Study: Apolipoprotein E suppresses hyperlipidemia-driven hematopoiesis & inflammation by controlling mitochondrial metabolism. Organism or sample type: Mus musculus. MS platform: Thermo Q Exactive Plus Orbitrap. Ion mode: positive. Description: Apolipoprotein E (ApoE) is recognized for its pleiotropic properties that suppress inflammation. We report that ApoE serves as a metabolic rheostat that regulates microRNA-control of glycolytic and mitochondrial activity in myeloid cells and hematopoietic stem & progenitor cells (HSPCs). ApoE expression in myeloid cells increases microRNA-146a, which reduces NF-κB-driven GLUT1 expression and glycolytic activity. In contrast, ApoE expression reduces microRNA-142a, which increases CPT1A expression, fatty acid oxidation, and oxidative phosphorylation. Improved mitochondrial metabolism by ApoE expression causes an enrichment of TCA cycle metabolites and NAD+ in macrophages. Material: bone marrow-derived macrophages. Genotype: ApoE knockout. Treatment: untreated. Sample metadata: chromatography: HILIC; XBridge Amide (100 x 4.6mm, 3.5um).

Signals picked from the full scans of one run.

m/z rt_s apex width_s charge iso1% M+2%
200.164 152 2.6e4 104 - - -
238.987 152 2.5e4 87 - - -
83.058 153 1.2e5 40 - - -
223.008 153 4.3e4 33 - - -
122.081 155 9.4e5 97 - - -
288.087 155 3.1e4 113 - - -
248.781 155 3.1e4 130 - - -
105.039 155 2.7e4 158 - - -
118.086 157 1.0e6 100 - - -
83.063 157 1.1e5 26 - - -
280.954 157 2.9e4 89 - - -
246.784 159 5.3e4 137 - - -
238.982 159 2.5e4 19 - - -
173.078 160 3.2e4 35 - - -
534.998 162 3.5e4 9 - - -
508.318 164 4.5e4 10 - - -
491.292 164 3.2e4 7 - - -
230.916 164 3.0e4 156 - - -
189.052 164 2.5e4 104 - - -
122.081 166 9.2e5 53 - - -
83.064 166 4.5e4 21 - - -
492.324 167 8.6e5 9 1 29 6
475.297 167 1.2e5 9 1 37 -
513.253 167 4.1e4 7 - - -
98.486 169 1.2e5 7 - - -
639.319 169 8.4e4 7 - - -
658.326 169 6.7e4 7 - - -
83.069 169 2.8e4 10 - - -
83.088 169 2.5e4 165 - - -
891.353 171 3.9e5 7 1 59 -
871.178 171 6.3e4 7 - - -
77.071 171 5.3e4 36 - - -
672.342 172 3.7e5 17 - - -
850.249 172 3.2e5 8 - - -
701.409 172 2.9e5 10 1 51 -
851.250 172 2.8e5 7 1 63 -
685.434 172 8.2e4 8 - - -
96.708 172 7.2e4 7 - - -
702.213 174 8.5e5 7 1 54 45
98.488 174 7.9e5 7 - - -
776.231 174 5.5e5 8 1 65 48
98.486 174 5.1e5 8 - - -
98.600 174 3.8e5 8 - - -
659.287 174 3.6e5 10 1 46 -
849.504 174 3.3e5 8 - - -
72.813 174 3.0e5 7 - - -
684.202 174 2.6e5 8 - - -
75.608 174 2.6e5 7 - - -
758.220 174 2.5e5 7 1 54 46
98.506 174 2.4e5 7 - - -
98.598 174 2.3e5 7 - - -
700.313 174 1.6e5 7 - - -
649.124 174 1.5e5 8 - - -
98.280 174 1.5e5 7 - - -
881.470 174 1.5e5 8 - - -
616.441 174 1.4e5 7 - - -
75.607 174 1.4e5 5 - - -
96.596 174 1.4e5 7 - - -
458.315 174 1.4e5 7 - - -
853.535 174 1.3e5 8 - - -
96.594 174 1.0e5 7 - - -
483.982 174 1.0e5 5 - - -
832.240 174 9.9e4 7 - - -
541.191 174 9.6e4 7 - - -
385.274 176 1.1e6 12 1 35 -
387.290 176 6.9e5 10 1 25 -
72.814 176 5.8e5 8 - - -
686.356 176 4.4e5 8 1 47 -
429.240 176 3.9e5 7 - - -
858.526 176 3.5e5 8 1 56 -
851.519 176 2.9e5 8 1 48 -
869.529 176 2.8e5 8 - - -
641.444 176 2.7e5 7 - - -
867.514 176 2.6e5 8 1 62 -
389.306 176 2.4e5 8 - - -
843.514 176 2.4e5 7 - - -
419.316 176 2.3e5 10 - - -
575.105 176 2.3e5 7 - - -
560.379 176 1.7e5 7 - - -
444.299 176 1.7e5 7 - - -
827.520 176 1.4e5 8 - - -
447.347 176 1.3e5 7 - - -
588.411 176 1.2e5 7 - - -
889.496 176 8.3e4 7 - - -
814.557 177 8.8e5 8 1 46 24
72.701 177 8.2e5 7 - - -
450.321 177 6.7e5 8 1 32 -
638.336 177 5.1e5 8 - - -
361.274 177 4.4e5 10 - - -
537.536 177 3.8e5 8 - - -
345.185 177 2.9e5 12 - - -
621.310 177 2.7e5 7 - - -
463.131 177 2.6e5 7 - - -
825.506 177 2.1e5 7 - - -
460.400 177 2.1e5 7 - - -
327.174 177 1.6e5 7 - - -
488.394 177 1.5e5 8 - - -
371.101 177 1.5e5 7 - - -
413.266 177 1.4e5 7 - - -
821.532 177 1.3e5 7 - - -
865.498 177 1.3e5 7 - - -
405.263 179 1.1e6 10 1 20 -
127.112 179 9.8e5 13 - - -
402.321 179 9.4e5 8 - - -
443.219 179 8.9e5 8 1 33 -
172.115 179 8.3e5 10 - - -
670.327 179 6.4e5 10 - - -
480.157 179 6.3e5 8 - - -
390.239 179 6.0e5 7 - - -
452.337 179 5.7e5 7 - - -
389.269 179 5.2e5 7 - - -
538.520 179 4.9e5 8 - - -
394.260 179 4.9e5 10 - - -
404.337 179 4.8e5 10 - - -
370.331 179 4.6e5 15 - - -
812.542 179 4.5e5 10 1 38 -
417.300 179 4.2e5 7 - - -
183.174 179 3.5e5 15 - - -
427.246 179 3.4e5 7 - - -
384.347 179 3.4e5 10 - - -
522.250 179 3.0e5 7 - - -
369.352 179 3.0e5 10 - - -
398.363 179 2.9e5 7 - - -
484.255 179 2.8e5 7 - - -
463.318 179 2.8e5 7 - - -
388.342 179 2.8e5 8 - - -
416.337 179 2.4e5 7 - - -
488.325 179 2.2e5 8 - - -
474.308 179 2.1e5 8 - - -
371.316 179 2.1e5 7 - - -
430.353 179 2.1e5 7 - - -
458.421 179 2.0e5 7 - - -
400.342 179 1.7e5 7 - - -
340.293 179 1.4e5 7 - - -
474.379 179 1.4e5 7 - - -
342.300 181 1.1e6 10 - - -
358.295 181 9.8e5 12 - - -
407.279 181 8.6e5 8 - - -
169.159 181 7.5e5 12 - - -
254.212 181 6.4e5 8 - - -
256.227 181 6.0e5 13 - - -
325.274 181 5.9e5 8 - - -
279.159 181 5.5e5 8 - - -
343.154 181 4.9e5 8 - - -
440.410 181 4.6e5 8 - - -
366.227 181 4.5e5 7 - - -
366.373 181 4.3e5 7 - - -
358.332 181 4.0e5 7 - - -
374.290 181 3.9e5 13 - - -
183.138 181 3.9e5 13 - - -
155.143 181 3.8e5 10 - - -
388.305 181 3.7e5 10 - - -
400.305 181 3.2e5 13 - - -
430.389 181 3.1e5 8 - - -
329.154 181 2.9e5 7 - - -
387.311 181 2.9e5 7 - - -
441.787 181 2.8e5 7 - - -
95.086 181 2.6e5 10 - - -
403.352 181 2.6e5 7 - - -
466.316 181 2.3e5 8 - - -
151.148 181 2.3e5 8 - - -
468.441 181 2.3e5 7 - - -
208.170 182 1.1e6 8 - - -
297.242 182 1.1e6 10 - - -
408.308 182 1.0e6 7 - - -
191.143 182 1.0e6 8 - - -
360.181 182 9.1e5 8 - - -
163.148 182 7.3e5 8 - - -
328.284 182 7.0e5 10 - - -
355.368 182 5.9e5 7 - - -
346.295 182 5.7e5 7 - - -
430.257 182 5.4e5 7 - - -
113.096 182 5.0e5 12 - - -
329.268 182 4.8e5 8 - - -
163.075 182 4.4e5 7 - - -
360.274 182 4.3e5 12 - - -
211.169 182 4.1e5 7 - - -
181.159 182 4.1e5 8 - - -
368.316 182 3.9e5 8 - - -
341.305 182 3.6e5 8 - - -
457.199 182 3.4e5 7 - - -
185.154 182 3.4e5 13 - - -
523.247 182 3.3e5 7 - - -
360.311 182 3.0e5 7 - - -
123.117 182 3.0e5 12 - - -
169.122 182 2.9e5 10 - - -
149.133 182 2.8e5 7 - - -
245.175 182 2.8e5 7 - - -
418.316 182 2.8e5 8 - - -
197.154 182 2.7e5 10 - - -
299.162 182 2.7e5 7 - - -
343.284 182 2.2e5 7 - - -
316.248 184 9.1e5 15 - - -
354.285 184 8.9e5 17 - - -
336.326 184 8.8e5 8 - - -
466.410 184 8.6e5 7 - - -
307.167 184 8.0e5 10 - - -
251.201 184 7.1e5 12 - - -
115.075 184 7.0e5 8 - - -
422.384 184 6.9e5 8 - - -
